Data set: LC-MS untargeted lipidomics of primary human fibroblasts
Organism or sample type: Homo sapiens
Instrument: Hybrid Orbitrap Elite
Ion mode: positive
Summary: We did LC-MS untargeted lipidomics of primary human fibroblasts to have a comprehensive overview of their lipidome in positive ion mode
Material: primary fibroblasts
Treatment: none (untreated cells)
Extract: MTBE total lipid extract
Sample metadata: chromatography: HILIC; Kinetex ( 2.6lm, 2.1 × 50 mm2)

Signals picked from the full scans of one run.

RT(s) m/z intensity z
195 372.223 7.1e3 -
195 328.285 6.8e3 -
195 378.358 4.7e3 -
195 570.472 4.4e3 -
195 612.583 4.4e3 -
195 569.951 1.8e4 -
195 680.480 1.7e4 -
195 512.430 9.9e3 -
195 312.363 8.3e3 -
195 492.816 8.2e3 -
195 244.264 7.2e3 -
195 438.379 7.1e3 -
195 233.071 7.1e3 -
195 327.382 6.1e3 -
195 371.290 5.9e3 -
195 262.074 5.5e3 -
195 612.181 5.0e3 -
196 746.562 1.8e4 1
196 723.530 1.0e4 1
196 568.457 8.4e3 -
196 833.241 6.6e3 -
196 610.624 6.4e3 -
196 584.473 6.2e3 -
196 362.197 5.4e3 -
197 498.415 1.4e4 -
197 628.499 8.2e3 -
197 817.606 7.8e3 2
197 237.233 6.9e3 -
197 402.285 5.7e3 -
197 628.442 5.7e3 -
198 750.558 1.9e4 -
198 242.284 1.7e4 -
198 360.113 1.3e4 -
198 248.237 1.0e4 -
198 268.212 1.0e4 -
198 803.593 9.6e3 2
198 482.405 7.8e3 -
198 394.352 7.4e3 -
198 380.337 6.4e3 -
198 217.107 6.4e3 -
